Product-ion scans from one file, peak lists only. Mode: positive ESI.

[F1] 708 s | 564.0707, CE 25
(120.0807,100), (416.2251,66), (86.0964,28), (102.0549,24), (145.0607,15), (127.0501,14), (117.0658,13), (256.0927,13), (417.2280,12), (282.1503,10), (319.1722,10), (99.0552,9), (209.1179,9), (70.0651,8), (121.0840,8), (84.0444,8), (143.1178,8), (217.0819,6), (341.1808,5), (69.0447,5), (110.0712,5), (199.0712,5).

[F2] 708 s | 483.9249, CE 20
(86.0946,100), (132.1002,88), (245.1848,7), (133.1035,5), (87.0978,5).

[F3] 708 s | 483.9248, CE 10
(483.9249,100), (132.1008,98), (86.0953,42), (477.9205,14), (478.2553,11), (245.1854,8), (434.2227,6), (133.1040,5).

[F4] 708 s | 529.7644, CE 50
(110.0706,100), (60.0437,38), (70.0644,26), (86.0957,21), (106.0492,20), (72.0801,18), (155.0809,9), (187.1072,9), (129.1016,7), (131.0809,7), (216.0974,7), (225.0977,7), (115.0859,6), (193.0814,6), (352.1613,6), (175.0707,5), (88.0385,5), (120.0800,5), (157.0601,5), (334.1507,5), (111.0738,5), (112.0862,5), (127.0858,5), (226.1545,4), (129.0652,4), (159.0757,4), (83.0596,4).

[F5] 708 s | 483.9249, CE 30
(86.0947,100), (132.1003,44), (480.7433,18), (481.2442,9), (416.2213,7), (159.0902,6), (87.0980,5).

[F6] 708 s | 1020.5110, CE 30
(175.1193,100), (445.2520,72), (263.1029,60), (376.1869,53), (235.1080,33), (86.0969,22), (428.2255,22), (158.0927,20), (70.0656,20), (243.1455,19), (447.2241,16), (271.1405,15), (72.0812,15), (354.1774,15), (112.0873,14), (257.1610,11), (371.2046,11), (314.1853,10), (1020.5099,9), (382.1723,8), (185.1288,8), (201.0874,7), (446.2549,7), (283.1039,7), (372.1876,6), (115.0870,6), (388.2306,6), (331.2093,6).

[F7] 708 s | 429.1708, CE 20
(429.1703,100), (372.0392,2), (175.0338,1), (81.0696,1), (369.3513,1), (385.2068,1), (270.0280,1), (252.0176,1), (359.0283,1), (360.9073,1), (165.0905,1), (354.0283,1).

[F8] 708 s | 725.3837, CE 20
(725.3828,100), (650.8290,8), (659.8354,8), (603.2935,6), (651.3320,6), (603.7950,4), (660.3368,4), (594.2882,4), (716.3767,3), (645.3580,3), (175.0325,2), (560.2781,2), (559.7785,2), (245.1843,2), (594.7897,2), (239.1128,2), (274.0905,1), (716.8801,1), (651.8325,1), (508.2984,1), (645.8386,1), (660.8378,1), (490.2863,1), (332.2170,1), (550.7728,1), (201.1224,1), (395.2142,1), (604.2971,1).

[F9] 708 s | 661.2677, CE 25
(86.0967,100), (388.0986,80), (231.0613,50), (273.0719,25), (158.0449,22), (473.1877,18), (501.1825,16), (203.0664,11), (360.1041,9), (370.0881,9), (342.0932,8), (185.1286,6), (389.1013,6), (298.1396,5), (201.1233,5), (324.0828,4), (88.0395,4), (161.0921,4).

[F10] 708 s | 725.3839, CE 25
(725.3830,100), (594.2883,64), (603.2937,60), (594.7896,43), (603.7948,39), (645.3573,37), (650.8304,37), (86.0955,34), (559.7778,31), (651.3321,28), (245.1851,27), (201.1225,24), (239.1130,22), (659.8356,19), (480.7428,17), (395.2142,17), (508.2979,16), (550.7724,16), (560.2792,15), (660.3356,14), (524.2589,13), (645.8380,12), (716.3776,12), (595.2909,11), (175.0331,11), (551.2736,10), (173.1275,10), (604.2966,10).

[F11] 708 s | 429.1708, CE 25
(429.1705,100), (252.0180,1), (175.0340,1), (133.0857,1), (103.0390,1).

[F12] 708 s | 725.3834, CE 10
(725.3827,100), (628.9706,1), (629.3032,1).

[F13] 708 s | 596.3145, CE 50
(72.0811,100), (84.0811,74), (84.0447,69), (129.1025,41), (102.0552,38), (379.2012,33), (183.1130,27), (195.1131,14), (443.7226,13), (229.1185,13), (118.0865,12), (101.0712,12), (86.0967,12), (379.7027,11), (173.0923,11), (74.0603,10), (138.1280,9), (129.0661,9), (241.1295,8), (70.0654,8), (429.7251,7), (55.0546,7), (265.1459,6), (205.0974,6), (98.0967,6), (155.1181,5), (373.1831,5), (201.0873,5).

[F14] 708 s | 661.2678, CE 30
(86.0967,100), (231.0613,60), (388.0985,43), (273.0717,42), (158.0449,41), (203.0663,20), (88.0396,12), (342.0931,10), (370.0878,9), (360.1036,8), (130.0500,7), (324.0828,7), (201.1234,6), (473.1881,5), (185.1285,5), (298.1397,5).

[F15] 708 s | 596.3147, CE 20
(596.3148,100), (557.2883,5), (557.6226,4), (379.2013,2), (557.9567,2), (229.1185,2), (514.2741,2), (590.6448,1), (590.3116,1), (547.9569,1), (514.6080,1), (72.0811,1), (504.9421,1), (201.0872,1), (548.2911,1), (590.9778,1), (247.1291,1), (490.5955,1), (379.7029,1), (505.2772,1), (490.9298,1), (563.2920,1), (118.0864,1), (551.6169,1), (563.6266,1), (551.2845,1), (481.2624,1).

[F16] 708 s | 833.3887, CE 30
(327.1302,100), (244.0931,65), (345.1407,34), (201.1237,21), (426.1985,20), (132.1023,15), (173.1288,14), (133.0611,13), (243.1343,13), (310.1036,11), (229.1187,11), (259.0928,10), (227.0666,10), (330.1663,8), (72.0812,7), (398.2038,7), (301.1146,7), (241.0822,7), (328.1140,7), (309.1197,6), (328.1337,5), (226.0825,5), (86.0968,5), (381.1771,5), (372.1753,4), (358.1611,4).

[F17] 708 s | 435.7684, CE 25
(171.1128,100), (172.0968,82), (154.0862,32), (269.1731,29), (341.7099,25), (184.1206,22), (278.1780,20), (332.7048,19), (354.2257,14), (363.2309,14), (189.1233,13), (426.7628,12), (435.7681,11), (341.2182,9), (342.2065,7), (232.1654,7), (362.7389,6), (405.2419,6), (384.2602,6), (173.1001,6), (299.1596,6), (333.2067,5), (354.7280,5), (427.2644,5), (281.1495,4), (214.1550,4).

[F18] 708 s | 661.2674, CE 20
(388.0986,100), (86.0967,80), (501.1824,63), (473.1876,43), (231.0613,21), (572.2198,15), (370.0882,8), (273.0717,8), (502.1849,7), (158.0448,7), (455.1762,7), (389.1016,6), (360.1035,5), (274.1760,4).

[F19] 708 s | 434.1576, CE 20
(434.1575,100), (186.0673,11), (168.0568,7), (175.0334,4), (392.8149,3), (320.8300,3), (240.1143,2), (416.1470,2), (86.0954,2), (258.1249,2), (375.1172,2), (410.8253,2), (338.8410,2), (366.9620,1), (80.9470,1), (159.0281,1), (369.9218,1), (120.0795,1).

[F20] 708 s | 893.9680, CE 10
(893.9675,100), (893.3166,2).

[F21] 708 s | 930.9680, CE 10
(930.9676,100), (417.2093,3), (218.1135,3), (346.1720,2), (600.3363,2), (731.3682,1), (516.2779,1), (886.9433,1).

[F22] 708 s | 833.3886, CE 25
(327.1301,100), (426.1984,67), (244.0931,56), (345.1406,52), (201.1237,16), (132.1022,15), (330.1662,15), (444.2090,13), (259.0928,11), (243.1342,11), (555.2410,10), (229.1185,10), (398.2036,10), (372.1754,9), (573.2514,9), (358.1610,9), (261.1447,8), (459.2085,8), (173.1287,8), (390.1873,8), (133.0611,6), (310.1037,6), (409.1713,6), (301.1145,5), (328.1336,5), (456.1728,5), (227.0665,5), (328.1139,5).

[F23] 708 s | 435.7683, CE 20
(435.7682,100), (171.1128,61), (426.7630,57), (172.0968,50), (341.7101,37), (427.2645,22), (405.2418,19), (363.2310,16), (332.7049,14), (278.1783,14), (189.1233,12), (342.2127,11), (154.0862,10), (417.7577,9), (269.1732,8), (405.7434,7), (354.2255,7), (232.1656,7), (299.1600,7), (341.2183,7), (362.7393,7), (371.7444,5), (363.7325,5), (396.2365,4), (427.7654,4), (333.2066,4), (418.2593,4), (281.1495,3).

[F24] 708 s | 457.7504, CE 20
(457.7501,100), (435.0261,6), (175.0341,3), (417.0154,2), (389.0495,2), (304.9628,1).

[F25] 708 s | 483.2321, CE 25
(86.0967,100), (72.0810,22), (229.1183,13), (201.1234,13), (110.0715,9), (183.1129,7), (231.1703,5), (87.1000,5), (102.0552,4), (346.0883,4).

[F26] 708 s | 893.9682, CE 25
(893.9678,100), (373.1832,8), (757.3944,6), (885.4590,6), (844.4335,5), (835.4270,5), (884.9619,4), (835.9286,3), (735.3894,3), (885.9578,3), (844.9340,3), (621.8258,3), (735.8903,2), (258.1567,2), (771.4087,2), (849.2900,2), (758.3967,2), (721.3914,2), (557.3040,2), (241.1295,2), (685.8537,1), (770.9079,1), (545.2929,1), (871.9563,1), (612.8193,1), (686.3553,1), (529.2839,1), (374.1860,1).

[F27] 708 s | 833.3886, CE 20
(426.1984,100), (327.1301,43), (444.2089,38), (345.1406,37), (573.2514,32), (244.0930,25), (702.2938,18), (555.2409,18), (390.1873,14), (684.2832,13), (330.1662,12), (590.3033,10), (489.2556,10), (459.2085,10), (372.1755,9), (261.1447,8), (358.1610,7), (427.2053,7), (132.1022,6), (398.2035,5), (416.2140,5), (201.1236,5), (259.0927,5), (833.3887,5), (556.2235,4), (400.1828,4).

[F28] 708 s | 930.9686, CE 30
(200.1033,100), (218.1139,63), (201.0873,60), (101.0713,49), (328.1617,48), (240.0982,48), (129.1026,28), (329.1456,25), (84.0812,25), (84.0448,24), (72.0813,23), (311.1352,16), (216.0982,14), (312.1195,14), (257.1246,14), (315.1664,14), (600.3355,13), (346.1721,13), (86.0969,11), (487.2513,11), (258.1088,11), (416.2140,11), (183.0768,10), (400.1830,9), (327.1302,9), (299.1718,9), (345.1408,9), (129.0662,8).

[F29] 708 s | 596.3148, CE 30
(72.0811,100), (229.1185,71), (201.0872,45), (379.2013,40), (481.2633,34), (493.2569,29), (183.1130,24), (118.0865,24), (102.0553,24), (504.9423,23), (596.3144,20), (173.0923,19), (505.2769,19), (84.0447,18), (501.7703,16), (84.0811,15), (379.7027,14), (499.2674,13), (493.7580,13), (443.7227,13), (101.0712,12), (171.1131,11), (557.3024,10), (247.1291,10), (481.9315,9), (557.6223,8), (547.9563,8), (143.1181,8).

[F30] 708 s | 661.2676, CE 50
(88.0396,100), (86.0968,56), (158.0450,38), (130.0502,32), (185.0559,11), (203.0664,9), (231.0613,7), (69.0701,6), (150.0187,6), (70.0290,5), (273.0721,4).

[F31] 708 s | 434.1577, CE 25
(434.1576,100), (168.0569,57), (186.0675,41), (240.1147,11), (258.1249,10), (175.0336,8), (159.0283,7), (375.1182,6), (416.1468,5), (320.8300,5), (86.0957,4), (141.0177,3), (338.8406,3), (85.0276,3), (187.0707,3), (366.9626,3), (120.0800,2).

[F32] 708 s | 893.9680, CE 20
(893.9675,100), (373.1833,3), (885.4580,2), (757.3937,2), (884.9627,2), (835.4283,1), (545.2928,1), (735.3883,1), (758.3984,1), (885.9586,1), (80.9480,1), (258.1561,1).

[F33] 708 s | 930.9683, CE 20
(218.1138,100), (346.1722,46), (417.2093,45), (200.1032,40), (328.1616,39), (600.3351,31), (329.1456,26), (201.0873,24), (516.2777,16), (240.0981,15), (129.1026,13), (930.9688,13), (400.1824,12), (487.2511,12), (687.3667,11), (101.0713,10), (257.1248,9), (731.3679,8), (873.4675,8), (416.2141,7), (601.3377,7), (418.2124,7), (219.1176,6), (427.2296,6), (428.2516,6), (644.3373,6), (886.4439,5), (311.1352,5).

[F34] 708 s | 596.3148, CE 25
(596.3146,100), (557.2884,18), (72.0812,16), (229.1185,15), (557.6226,15), (504.9424,12), (379.2013,10), (201.0872,9), (547.9568,9), (505.2767,9), (481.2631,9), (548.2912,8), (557.9571,7), (514.2741,7), (514.6083,6), (118.0865,5), (490.5950,5), (590.6444,5), (590.3108,4), (247.1291,4), (493.2570,4), (490.9292,4), (379.7029,4), (551.6162,4), (505.6109,4), (548.6252,3), (563.2917,3), (524.2703,3).

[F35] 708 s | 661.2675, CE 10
(501.1825,100), (572.2195,61), (661.2660,13), (473.1873,12), (502.1856,11), (573.2225,7), (388.0988,5), (643.2550,4).

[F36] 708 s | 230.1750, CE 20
(184.1696,100), (230.1749,11), (205.0383,8), (185.1730,7), (184.0148,7), (175.0095,5), (185.0961,5), (177.0069,5).

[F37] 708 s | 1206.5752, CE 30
(175.1196,100), (445.2522,61), (120.0815,40), (302.0988,25), (70.0659,25), (284.0882,20), (158.0932,16), (421.1721,15), (403.1620,14), (428.2256,14), (243.1461,14), (354.1776,12), (72.0816,12), (431.1572,11), (271.1407,10), (261.1601,9), (112.0877,9), (233.1654,9), (257.1615,9), (388.2303,8), (449.1678,8), (320.1248,8), (371.2046,7), (314.1844,7), (201.0875,7), (331.2093,7), (382.1719,7), (86.0972,7).

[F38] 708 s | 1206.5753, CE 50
(120.0815,100), (88.0401,32), (72.0816,29), (169.0615,25), (70.0659,25), (84.0452,19), (86.0972,17), (284.0884,16), (129.1030,13), (102.0557,9), (235.1084,9), (116.0713,9), (158.0931,8), (175.1197,7), (141.0665,7), (103.0550,7), (233.1657,7), (238.0829,6), (127.0509,4), (115.0874,4), (121.0848,4), (302.0983,4), (60.0564,4).

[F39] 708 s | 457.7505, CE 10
(457.7502,100), (435.0261,6), (417.0161,2).

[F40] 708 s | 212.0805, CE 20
(183.0778,100), (212.0806,73), (161.0647,51), (139.0516,21), (174.0725,13), (152.0594,11), (190.0674,9), (86.0965,6), (88.9527,5), (159.0490,5), (70.0653,5).

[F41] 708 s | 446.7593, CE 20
(446.7589,100), (437.7537,54), (352.7010,32), (172.0968,28), (171.1127,21), (438.2554,21), (374.2217,17), (416.2327,15), (353.2021,10), (289.1694,9), (154.0861,6), (416.7341,6), (382.7354,4), (175.0338,4), (189.1232,4), (361.2140,4), (374.7236,4), (438.7563,3), (373.7296,3), (86.0963,2).

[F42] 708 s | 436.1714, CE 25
(86.0967,100), (149.0235,22), (436.1714,11), (322.1158,10), (102.0552,9), (88.0396,9), (380.1311,8), (167.0340,6), (378.6580,6), (71.0858,5), (87.1001,5), (315.1085,4).

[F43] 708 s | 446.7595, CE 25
(352.7010,100), (172.0967,71), (171.1127,60), (374.2221,55), (437.7539,54), (154.0861,45), (289.1695,44), (446.7585,28), (353.2027,28), (438.2555,20), (374.7234,18), (175.0340,14), (373.7301,11), (382.7351,10), (416.2327,9), (70.0649,9), (189.1231,9), (343.6958,8), (361.2145,8), (232.1657,5), (173.1002,5), (199.1075,4), (438.7562,4).

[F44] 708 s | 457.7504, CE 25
(457.7503,100), (435.0262,5), (175.0342,5), (417.0152,3), (389.0491,2), (304.9629,1), (322.9729,1), (339.0722,1), (393.7259,1), (389.0215,1).

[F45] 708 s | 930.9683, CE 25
(218.1138,100), (200.1032,82), (328.1617,59), (201.0873,49), (329.1455,38), (240.0981,37), (346.1721,34), (101.0713,31), (600.3347,25), (417.2093,24), (129.1026,23), (400.1825,19), (257.1247,16), (84.0812,12), (311.1352,12), (487.2508,12), (416.2142,12), (84.0448,11), (72.0812,11), (315.1665,10), (516.2783,10), (299.1717,9), (687.3661,9), (312.1195,9), (428.2519,8), (86.0968,8), (216.0982,8), (219.1174,7).

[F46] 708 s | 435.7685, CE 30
(171.1128,100), (172.0968,81), (154.0862,62), (184.1206,49), (269.1732,44), (384.2603,10), (189.1233,9), (341.2183,9), (354.2259,8), (278.1773,8), (332.7050,7), (342.2006,6), (153.1022,5), (173.1002,5), (341.7099,5), (214.1550,5), (232.1656,5), (215.1390,5).

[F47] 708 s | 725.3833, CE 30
(86.0965,100), (645.3578,50), (594.2885,37), (201.1233,35), (173.1285,34), (245.1859,34), (159.0916,33), (239.1138,30), (395.2149,29), (594.7902,22), (480.7435,20), (508.2986,18), (646.3627,16), (603.2925,15), (246.1084,15), (524.2600,13), (132.1020,12), (341.1819,11), (175.0341,11), (316.1289,10), (110.0713,10), (603.7962,10), (559.7776,10), (550.7733,10), (515.2541,10), (130.0651,9), (380.0862,9), (195.0878,9).

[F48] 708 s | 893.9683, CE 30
(893.9678,100), (373.1832,66), (757.3959,32), (84.0813,28), (129.1027,27), (685.8549,27), (621.8254,23), (557.3045,23), (735.3890,21), (844.4334,20), (241.1298,20), (721.3909,19), (835.4285,18), (201.0873,17), (770.9074,17), (686.3548,17), (258.1568,16), (835.9271,15), (844.9352,15), (72.0813,14), (771.4082,14), (258.1088,13), (612.8193,13), (885.4600,13), (721.8926,13), (229.1187,13), (735.8901,13), (613.3167,11).

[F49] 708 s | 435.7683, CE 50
(154.0862,100), (171.1127,36), (184.1205,31), (172.0967,21), (153.1022,16), (196.1444,12), (197.1284,7), (155.0895,7), (214.1549,5).

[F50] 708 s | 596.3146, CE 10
(596.3146,100), (596.6486,89).

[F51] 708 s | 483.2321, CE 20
(86.0967,100), (229.1183,28), (72.0810,20), (201.1235,16), (183.1128,7), (87.1000,5), (231.1706,5).

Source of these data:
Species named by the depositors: Homo sapiens
Study: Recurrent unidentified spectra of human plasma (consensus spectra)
